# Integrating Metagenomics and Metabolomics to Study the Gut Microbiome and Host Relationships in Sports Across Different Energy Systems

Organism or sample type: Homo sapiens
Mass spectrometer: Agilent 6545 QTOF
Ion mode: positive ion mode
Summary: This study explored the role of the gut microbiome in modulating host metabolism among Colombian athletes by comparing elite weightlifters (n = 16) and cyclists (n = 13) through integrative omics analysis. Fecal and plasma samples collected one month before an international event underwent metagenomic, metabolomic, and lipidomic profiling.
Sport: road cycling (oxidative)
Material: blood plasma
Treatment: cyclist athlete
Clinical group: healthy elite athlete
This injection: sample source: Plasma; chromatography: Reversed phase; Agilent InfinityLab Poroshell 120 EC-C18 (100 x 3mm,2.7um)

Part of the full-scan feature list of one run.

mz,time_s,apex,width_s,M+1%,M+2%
816.646,908,2.4e3,15,-,-
561.488,908,2.1e3,65,-,-
779.603,908,1.9e3,18,-,-
848.620,908,1.9e3,25,-,-
633.469,908,1.8e3,9,-,-
829.674,908,1.7e3,11,-,-
520.436,908,1.6e3,10,-,-
161.133,908,1.4e3,6,-,-
584.475,909,8.5e3,11,36,-
778.538,909,8.1e3,7,64,-
820.528,909,7.7e3,14,56,-
820.618,909,7.7e3,53,-,-
281.248,909,7.4e3,9,-,-
856.584,909,6.8e3,18,58,-
339.163,909,5.7e3,5,-,-
846.537,909,5.6e3,36,47,-
754.573,909,5.5e3,26,-,-
788.559,909,5.2e3,5,-,-
814.572,909,4.0e3,10,34,-
825.555,909,3.2e3,27,66,-
802.538,909,3.0e3,39,-,-
770.512,909,2.5e3,58,-,-
700.525,909,2.1e3,20,-,-
779.583,909,2.1e3,9,-,-
464.344,909,2.1e3,7,-,-
98.972,909,1.8e3,76,-,-
844.621,909,1.8e3,11,-,-
425.364,909,1.6e3,26,-,-
802.571,909,1.6e3,14,-,-
840.637,909,1.5e3,27,-,-
327.201,909,1.3e3,10,-,-
798.599,910,5.2e3,22,-,-
337.201,910,3.9e3,7,-,-
537.414,910,3.7e3,9,-,-
753.587,910,3.6e3,34,-,-
835.661,910,3.5e3,22,-,-
824.647,910,2.2e3,8,-,-
707.541,910,2.2e3,77,-,-
778.575,910,2.2e3,16,-,-
934.516,910,2.1e3,19,-,-
420.320,910,1.8e3,34,-,-
728.561,910,1.8e3,25,-,-
848.653,910,1.7e3,16,-,-
851.564,910,1.6e3,24,-,-
850.669,910,1.3e3,8,-,-
347.280,911,3.6e3,5,-,-
468.380,911,1.9e3,10,-,-
149.036,911,1.6e3,13,-,-
776.601,911,1.5e3,6,-,-
319.300,912,3.2e3,16,-,-
553.487,912,2.0e3,13,-,-
775.639,912,1.5e3,11,-,-
540.448,913,8.0e3,10,40,-
508.459,913,3.2e3,15,50,-
912.524,913,2.7e3,38,70,-
822.598,913,2.4e3,11,-,-
791.623,913,2.2e3,15,-,-
800.576,913,2.0e3,6,-,-
283.175,913,1.9e3,9,-,-
844.599,913,1.6e3,8,-,-
916.516,913,1.5e3,6,-,-
801.679,914,2.2e3,42,-,-
295.227,914,2.1e3,6,-,-
496.421,915,7.0e3,7,43,-
177.112,915,2.1e3,19,-,-
775.568,915,2.1e3,9,-,-
813.733,915,1.8e3,10,-,-
836.699,915,1.6e3,7,-,-
452.360,915,1.3e3,6,-,-
256.300,915,1.2e3,18,-,-
766.534,916,4.7e3,9,-,-
615.459,916,3.6e3,11,56,-
447.405,916,3.0e3,11,-,-
826.485,916,2.5e3,32,-,-
828.674,916,2.2e3,12,-,-
557.455,916,2.2e3,9,-,-
944.454,916,2.2e3,37,-,-
789.672,916,2.2e3,16,-,-
719.537,916,2.1e3,24,-,-
224.128,916,1.9e3,17,-,-
872.551,916,1.7e3,17,-,-
885.503,916,1.6e3,21,-,-
816.703,916,1.4e3,15,-,-
757.620,917,7.1e3,111,-,-
672.528,917,5.4e3,6,-,-
452.395,917,4.5e3,11,-,-
798.630,917,4.3e3,22,48,-
239.149,917,2.3e3,11,-,-
743.631,917,1.7e3,7,-,-
680.482,917,1.6e3,7,-,-
479.333,917,1.5e3,19,-,-
914.529,917,1.5e3,20,-,-
576.471,917,1.3e3,8,-,-
744.714,917,1.2e3,7,-,-
539.432,918,3.6e3,6,-,-
195.122,918,2.6e3,16,-,-
601.484,918,2.6e3,8,-,-
403.358,918,2.5e3,15,-,-
573.450,918,2.1e3,5,-,-
391.341,918,1.6e3,8,-,-
899.473,918,1.5e3,15,-,-
890.527,918,1.5e3,20,-,-
928.478,918,6.1e3,42,64,-
299.259,918,4.4e3,5,-,-
600.482,918,3.9e3,8,-,-
464.432,918,2.5e3,14,-,-
403.378,918,2.3e3,15,-,-
550.630,918,2.0e3,59,-,-
888.507,918,2.0e3,14,-,-
477.358,918,1.8e3,7,-,-
410.347,918,1.2e3,6,-,-
628.501,919,6.2e3,6,42,-
910.515,919,2.7e3,105,-,-
774.632,919,2.6e3,15,-,-
419.352,919,1.9e3,12,-,-
880.507,919,1.9e3,7,-,-
850.611,919,1.4e3,7,-,-
533.457,919,1.4e3,10,-,-
509.382,920,6.9e3,4,-,-
455.375,920,3.8e3,6,-,-
469.390,920,2.0e3,8,-,-
748.583,920,1.8e3,14,-,-
706.586,921,5.9e3,55,-,-
264.269,921,3.0e3,27,-,-
736.576,921,2.9e3,118,-,-
767.536,921,2.5e3,12,-,-
84.946,921,1.7e3,17,-,-
756.666,921,1.7e3,11,-,-
887.514,921,1.6e3,41,-,-
837.674,921,1.4e3,16,-,-
584.475,922,8.1e3,5,37,-
741.531,922,4.1e3,75,-,-
825.483,922,3.9e3,37,-,-
730.589,922,2.9e3,40,-,-
778.571,922,2.5e3,9,-,-
755.580,922,2.4e3,22,-,-
467.374,922,2.0e3,6,-,-
826.560,922,1.9e3,14,-,-
747.572,922,1.9e3,29,-,-
794.516,922,1.9e3,23,-,-
77.039,922,1.5e3,10,-,-
829.676,922,1.3e3,9,-,-
945.459,922,1.3e3,7,-,-
381.206,923,4.4e3,4,-,-
824.471,923,3.2e3,28,-,-
212.237,923,2.1e3,17,-,-
800.576,923,1.4e3,5,-,-
80.940,924,2.4e3,70,-,-
536.408,924,2.3e3,6,-,-
888.519,924,1.5e3,11,-,-
540.448,925,7.8e3,6,36,-
845.530,925,6.1e3,51,-,-
262.253,925,3.3e3,16,-,-
753.580,925,2.5e3,7,-,-
922.473,925,1.6e3,50,-,-
791.628,925,1.6e3,13,-,-
672.534,925,1.6e3,25,-,-
772.039,925,1.4e3,8,-,-
520.436,925,1.3e3,11,-,-
717.590,926,7.2e3,67,-,-
803.490,926,2.5e3,27,-,-
851.565,926,1.6e3,15,-,-
889.489,926,1.6e3,27,-,-
506.361,926,1.6e3,9,-,-
496.422,927,8.4e3,5,28,-
805.498,927,2.4e3,25,-,-
813.549,927,2.2e3,11,-,-
731.543,927,2.0e3,9,-,-
748.617,927,1.8e3,13,-,-
441.320,927,1.6e3,21,-,-
781.664,927,1.4e3,17,-,-
855.584,927,1.3e3,9,-,-
185.078,928,3.9e3,50,-,-
788.729,928,2.0e3,8,-,-
263.237,928,1.6e3,10,-,-
776.580,928,1.6e3,16,-,-
802.588,928,1.6e3,19,-,-
728.568,928,1.5e3,5,-,-
615.456,928,1.5e3,5,-,-
477.395,928,1.4e3,7,-,-
775.569,928,1.4e3,6,-,-
452.396,929,6.7e3,5,30,-
823.469,929,4.9e3,24,-,-
798.612,929,4.5e3,10,-,-
435.369,929,3.9e3,5,-,-
535.399,929,3.8e3,6,-,-
62.929,929,2.6e3,108,-,-
379.243,929,1.6e3,10,-,-
771.032,929,1.5e3,13,-,-
634.499,929,1.3e3,5,-,-
947.489,929,1.2e3,9,-,-
739.517,930,5.4e3,26,-,-
59.049,930,3.8e3,35,-,-
888.503,930,2.1e3,16,-,-
809.490,930,1.5e3,9,-,-
801.487,930,1.5e3,17,-,-
889.531,930,1.3e3,6,-,-
538.425,931,6.8e3,8,-,-
223.064,931,6.6e3,5,-,-
391.344,931,6.3e3,6,-,-
355.070,931,5.9e3,9,-,-
281.051,931,3.9e3,9,-,-
408.369,931,3.2e3,5,-,-
863.510,931,2.6e3,31,-,-
776.561,931,1.7e3,8,-,-
844.617,931,1.7e3,26,-,-
347.317,932,5.8e3,5,-,-
539.430,932,5.1e3,9,-,-
823.640,932,2.5e3,64,-,-
741.565,932,1.6e3,9,-,-
631.483,932,1.5e3,21,-,-
721.594,932,1.4e3,26,-,-
865.526,932,1.3e3,7,-,-
125.000,933,6.1e3,63,-,-
742.621,933,2.4e3,14,-,-
123.117,933,2.0e3,10,-,-
805.620,933,1.8e3,6,-,-
151.097,933,1.4e3,10,-,-
775.634,933,1.3e3,10,-,-
468.421,934,5.7e3,6,-,-
503.259,934,4.7e3,4,-,-
823.512,934,2.9e3,7,-,-
184.111,934,2.3e3,81,-,-
846.630,934,1.6e3,22,-,-
520.408,934,1.5e3,12,-,-
616.463,934,1.3e3,7,-,-
840.636,934,1.3e3,12,-,-
503.376,934,1.3e3,15,-,-
105.070,935,1.9e3,5,-,-
789.560,935,1.8e3,22,-,-
823.596,935,1.6e3,11,-,-
502.398,935,1.6e3,20,-,-
860.542,935,1.4e3,8,-,-
718.581,936,5.2e3,140,-,-
554.176,936,4.4e3,8,-,-
734.617,936,3.1e3,8,-,-
820.588,937,7.1e3,6,53,-
766.535,937,5.2e3,7,-,-
562.421,937,2.5e3,12,-,-
755.568,937,2.2e3,11,-,-
707.588,937,1.8e3,33,-,-
212.238,937,1.8e3,8,-,-
223.170,937,1.7e3,10,-,-
791.534,937,1.5e3,8,-,-
628.503,937,1.5e3,5,-,-
309.279,937,1.3e3,9,-,-
828.608,938,5.7e3,8,-,-
107.086,938,2.4e3,11,-,-
77.039,938,1.7e3,12,-,-
283.264,938,1.6e3,23,-,-
441.299,938,1.5e3,10,-,-
788.668,939,7.0e3,18,-,-
504.414,939,2.2e3,11,-,-
783.478,939,1.9e3,11,-,-
716.522,939,1.7e3,20,-,-
914.529,939,1.3e3,10,-,-
801.542,940,2.0e3,17,-,-
104.107,940,1.6e3,29,-,-
793.652,940,1.5e3,12,-,-
962.429,940,1.5e3,11,-,-
758.025,940,1.4e3,22,-,-
931.492,940,1.2e3,7,-,-
326.399,940,1.2e3,10,-,-
862.505,941,3.6e3,57,-,-
753.564,941,2.6e3,7,-,-
774.636,941,2.5e3,5,-,-
177.113,941,2.2e3,19,-,-
720.574,941,2.0e3,11,-,-
492.374,941,1.5e3,4,-,-
430.384,942,5.3e3,39,-,-
456.311,942,3.2e3,4,-,-
719.580,942,2.8e3,69,-,-
800.578,942,1.9e3,7,-,-
608.465,942,1.8e3,24,-,-
920.469,942,1.6e3,16,-,-
776.611,942,1.4e3,14,-,-
888.487,942,1.4e3,7,-,-
730.595,943,2.3e3,8,-,-
789.675,943,2.0e3,5,-,-
770.684,943,1.9e3,21,-,-
739.546,943,1.6e3,9,-,-
587.458,943,1.3e3,13,-,-
431.387,944,2.8e3,30,-,-
948.467,944,2.0e3,17,-,-
403.359,944,1.9e3,7,-,-
794.716,944,1.9e3,9,-,-
900.503,944,1.6e3,13,-,-
564.440,945,5.8e3,10,32,-
864.506,945,2.3e3,102,-,-
85.101,945,1.6e3,12,-,-
563.430,946,2.2e3,8,-,-
719.539,946,1.7e3,5,-,-
634.482,946,1.7e3,7,-,-
861.508,947,3.4e3,123,-,-
619.492,947,3.2e3,14,-,-
863.503,947,2.1e3,28,-,-
628.377,947,1.3e3,6,-,-
735.617,948,1.6e3,14,-,-
291.233,949,6.5e3,4,-,-
405.374,949,5.0e3,7,-,-
107.086,949,2.8e3,24,-,-
379.285,950,7.4e3,5,-,-
837.671,950,1.7e3,15,-,-
828.666,950,1.6e3,4,-,-
779.577,950,1.3e3,7,-,-
888.523,951,1.8e3,14,-,-
226.217,952,5.4e3,8,-,-
254.249,952,5.0e3,9,-,-
391.357,952,4.6e3,8,-,-
423.307,952,3.9e3,8,-,-
408.336,952,3.9e3,7,-,-
97.101,952,3.7e3,14,-,-
135.117,952,3.3e3,20,-,-
577.387,952,2.6e3,7,-,-
813.547,952,2.0e3,19,-,-
767.695,952,1.9e3,6,-,-
728.565,952,1.5e3,17,-,-
755.596,952,1.5e3,13,-,-
721.591,952,1.2e3,12,-,-
360.324,953,5.8e3,9,-,-
128.107,953,4.4e3,8,-,-
212.201,953,4.0e3,10,-,-
268.264,953,3.8e3,9,-,-
198.186,953,3.7e3,12,-,-
100.076,953,2.6e3,9,-,-
149.132,953,2.5e3,15,-,-
850.612,953,2.0e3,19,-,-
407.372,953,1.8e3,7,-,-
799.543,954,8.4e3,69,54,-
313.167,954,6.6e3,4,-,-
823.541,954,6.3e3,22,-,-
805.618,954,2.2e3,11,-,-
477.395,954,1.8e3,5,-,-
816.701,954,1.6e3,5,-,-
848.611,954,1.5e3,8,-,-
825.622,954,1.4e3,7,-,-
354.194,955,6.9e3,4,-,-
395.221,955,5.0e3,4,-,-
203.143,955,4.9e3,8,-,-
767.539,955,4.1e3,24,-,-
822.485,955,4.0e3,10,-,-
814.572,955,4.0e3,8,-,-
822.595,955,3.4e3,36,53,-
315.163,955,3.1e3,5,-,-
1070.730,955,2.4e3,5,-,-
697.525,955,2.1e3,6,-,-
753.524,955,2.0e3,8,-,-
298.380,955,1.9e3,50,-,-
441.298,955,1.7e3,12,-,-
520.409,955,1.6e3,7,-,-
724.597,955,1.4e3,15,-,-
385.351,956,5.9e3,8,-,-
756.592,956,5.3e3,10,-,-
184.170,956,4.9e3,9,-,-
114.091,956,4.9e3,12,-,-
170.154,956,4.4e3,9,-,-
240.233,956,4.4e3,10,-,-
565.406,956,3.6e3,10,44,-
754.574,956,3.2e3,54,-,-
111.117,956,2.9e3,10,-,-
816.638,956,2.7e3,20,-,-
340.389,956,2.6e3,9,-,-
790.671,956,2.0e3,7,-,-
851.561,956,1.7e3,6,-,-
361.327,956,1.7e3,5,-,-
770.514,956,1.6e3,28,-,-
303.305,957,6.5e3,10,-,-
219.204,957,5.2e3,9,-,-
282.280,957,5.1e3,11,-,-
69.070,957,4.6e3,9,-,-
142.123,957,4.2e3,8,-,-
156.139,957,4.2e3,8,-,-
825.560,957,4.1e3,83,43,-
296.296,957,3.1e3,10,-,-
429.405,957,2.7e3,8,-,-
773.652,957,2.6e3,17,-,-
846.637,957,1.6e3,11,-,-
714.588,957,1.5e3,6,-,-
77.039,957,1.3e3,12,-,-
800.034,957,1.3e3,7,-,-
840.643,957,1.2e3,24,-,-
403.358,958,2.6e3,7,-,-
899.496,958,1.9e3,50,-,-
163.149,958,1.8e3,13,-,-
135.044,958,1.6e3,6,-,-
797.588,959,7.6e3,28,-,-
95.086,959,2.7e3,20,-,-
133.101,959,2.0e3,33,-,-
541.447,959,1.6e3,7,-,-
866.501,959,1.4e3,16,-,-
524.371,959,1.4e3,11,-,-
109.101,960,5.0e3,21,-,-
299.259,960,4.5e3,4,-,-
207.175,960,4.2e3,4,-,-
123.117,960,3.1e3,28,-,-
277.217,960,2.5e3,8,-,-
118.087,960,1.7e3,9,-,-
887.519,960,1.5e3,8,-,-
594.483,960,1.5e3,7,-,-
612.557,962,4.3e3,5,53,-
